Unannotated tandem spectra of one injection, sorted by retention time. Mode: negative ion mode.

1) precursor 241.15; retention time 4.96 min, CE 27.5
127.08	100
223.07	35
184.15	28
112.94	22
197.11	11
224.12	7
225.07	7
195.18	7
129.08	5
196.26	5
177.07	4
185.03	4
143.00	4
97.02	3
167.23	3

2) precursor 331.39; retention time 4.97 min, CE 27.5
313.31	100
314.35	27
331.39	5

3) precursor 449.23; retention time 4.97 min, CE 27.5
385.23	100
242.93	21
386.24	18
431.17	8
404.26	7
355.28	6
285.23	5

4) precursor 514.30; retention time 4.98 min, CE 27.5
514.38	100
496.34	12
353.26	8
497.29	4
371.27	3
432.32	2
354.25	2
430.45	2
370.34	2
450.52	1
412.47	1
512.27	1
388.31	1
372.19	1
351.31	1
369.27	1
469.33	1
495.39	1
335.38	1
411.46	1
414.37	1
471.15	1
396.46	1
451.50	1
475.39	1
433.20	1
507.05	1
352.22	1
415.40	1
470.33	1
389.32	1
333.28	1
320.36	1
453.02	1
439.25	1

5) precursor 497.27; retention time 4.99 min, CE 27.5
417.24	100
418.26	29
171.89	27
172.98	13
479.43	5
341.23	3

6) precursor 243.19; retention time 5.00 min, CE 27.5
197.10	100
225.15	23
223.06	19
126.99	16
207.12	15
224.14	12
198.27	9
99.07	7
243.18	6
96.91	5

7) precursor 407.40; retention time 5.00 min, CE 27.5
345.31	100
343.29	76
344.55	28
346.31	25
353.23	18
289.28	12
327.35	12
371.26	11
389.24	8
325.32	7
251.32	6
354.34	5
326.49	4
363.28	3
328.44	3
372.38	3

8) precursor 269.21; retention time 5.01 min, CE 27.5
251.20	100
169.03	46
252.19	10
197.07	8
171.04	5
223.19	5
170.11	3

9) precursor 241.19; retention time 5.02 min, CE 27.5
223.14	100
157.10	27
197.16	20
224.17	20
82.99	14
139.06	6
141.10	4

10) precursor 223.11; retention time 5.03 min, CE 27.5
141.04	100
96.02	15
123.89	12
195.12	8
205.22	7
223.08	6
97.99	4

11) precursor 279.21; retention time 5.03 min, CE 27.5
261.11	100
233.13	84
234.25	9
262.18	7
235.24	3

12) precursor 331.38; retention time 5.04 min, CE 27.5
313.32	100
314.33	25
331.28	5

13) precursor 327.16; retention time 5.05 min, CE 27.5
295.18	100
265.24	25
296.18	18
309.04	17
297.24	9
251.30	8
310.20	4
197.11	4
298.27	3

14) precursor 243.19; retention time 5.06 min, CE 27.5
197.11	100
141.08	15
225.14	15
223.08	8
207.23	8
198.16	6
84.96	4

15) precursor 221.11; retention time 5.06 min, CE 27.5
177.16	100
203.05	10
123.09	6

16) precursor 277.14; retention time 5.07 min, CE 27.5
233.11	100
205.29	78

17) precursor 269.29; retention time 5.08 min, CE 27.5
251.15	100
141.06	36
225.15	30
156.97	25
252.16	17
139.12	7
154.98	7
223.25	6
127.09	5
226.23	5
123.02	3

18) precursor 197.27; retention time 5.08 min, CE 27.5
197.05	100
179.06	28
165.06	8
180.89	5
180.19	4
152.98	3
169.20	2
154.05	2
182.06	1

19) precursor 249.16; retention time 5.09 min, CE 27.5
205.22	100
206.09	4

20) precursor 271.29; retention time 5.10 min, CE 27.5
253.21	100
225.21	78
226.23	27
254.28	16
252.22	13
142.97	9
144.05	7
211.17	5
269.30	5
155.05	4
227.15	4

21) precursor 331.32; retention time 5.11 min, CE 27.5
313.23	100
314.29	19
331.24	4

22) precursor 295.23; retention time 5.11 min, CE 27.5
277.16	100
185.07	55
235.18	17
183.08	16
207.17	14
278.28	13
251.13	12
188.80	7
209.19	5
186.08	4
236.21	4
197.14	4
265.14	4
250.28	3

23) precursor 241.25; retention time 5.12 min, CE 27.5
141.00	100

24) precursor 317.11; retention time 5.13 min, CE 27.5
273.09	100

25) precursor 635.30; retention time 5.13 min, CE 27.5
407.22	100
481.30	23
408.22	15
543.25	14
463.34	9
307.08	9
245.11	6
482.36	4

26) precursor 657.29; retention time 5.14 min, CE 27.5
481.28	100
565.22	48
329.01	45
245.05	32
482.41	20
566.28	11
253.23	10
403.00	7
330.02	3

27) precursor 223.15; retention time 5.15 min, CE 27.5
205.12	100
223.23	32
179.14	6
178.29	5

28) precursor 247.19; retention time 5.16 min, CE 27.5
203.16	100
149.07	6

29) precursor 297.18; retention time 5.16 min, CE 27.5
279.23	100
197.11	50
251.27	17
169.05	15
280.27	10
278.47	10
237.09	8
179.10	7
185.19	6
198.18	4
183.21	4
253.22	3
223.20	3

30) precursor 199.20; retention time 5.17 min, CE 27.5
199.09	100
181.21	1

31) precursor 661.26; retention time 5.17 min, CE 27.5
433.25	100
507.35	20
434.37	15
569.27	13
489.38	9
307.08	7
245.11	6
508.41	5

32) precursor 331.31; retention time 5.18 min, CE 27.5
313.31	100
314.24	22
279.27	9
331.28	5

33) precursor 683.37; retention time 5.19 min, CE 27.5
507.33	100
328.92	43
591.26	43
245.05	28
508.37	24
592.25	13
279.22	10
403.11	6
381.19	3

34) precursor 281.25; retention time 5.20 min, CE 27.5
263.30	100
281.26	98
264.22	30
247.08	26
237.08	23
163.14	17
236.22	16
252.30	15
251.16	14
262.49	13
191.18	12
206.85	12
235.26	12
223.26	10
248.03	8
250.25	8
209.07	7
96.86	7
253.38	6
222.06	5
129.24	5
148.03	5
138.64	5
115.15	5
182.22	4
221.27	4
234.14	4
203.05	4
239.18	4
181.24	4
249.02	4
84.05	3
98.93	3
224.10	3

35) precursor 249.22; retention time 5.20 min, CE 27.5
205.08	100
231.15	18
151.14	5

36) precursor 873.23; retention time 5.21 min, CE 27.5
726.64	100
752.68	13
811.79	9
741.73	5
811.04	4
798.45	4
812.94	3

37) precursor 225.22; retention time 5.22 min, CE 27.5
225.10	100
207.18	8

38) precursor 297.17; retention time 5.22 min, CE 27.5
182.90	100
253.28	27
297.16	13
184.03	12
198.04	7
155.09	6
139.07	6
196.96	4
212.01	4
233.17	4
169.98	4
254.30	4
279.26	3

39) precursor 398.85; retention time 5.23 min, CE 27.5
370.15	100
355.26	88
284.97	61
354.30	57
324.26	53
381.40	47
371.24	45
380.39	40
257.10	25
327.24	21
335.27	21
331.22	20
379.68	16
325.24	14
338.24	12
340.52	12
326.16	12
336.26	12
349.42	12
341.31	12
337.29	11
343.49	11
286.00	10
350.32	9
367.29	9
352.32	8
339.20	8
342.23	8
351.26	7
382.40	7
353.24	7
298.33	7
396.22	7
288.07	6
369.07	6
296.20	6

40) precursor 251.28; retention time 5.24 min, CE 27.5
206.15	100
232.18	13
205.22	11
207.21	9
248.16	6
152.13	5

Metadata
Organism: Rattus norvegicus
Instrument: Thermo Q Exactive Orbitrap
Study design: Study of cerebral metabolite pools in rat brain after acute cocaine injection and after withdrawal following repeated cocaine, compared with controls.
Method: negative mode, reversed phase C18-PFP
Material: brain tissue
Sample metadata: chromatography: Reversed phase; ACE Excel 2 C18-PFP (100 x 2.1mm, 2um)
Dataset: Cocaine administration and withdrawal
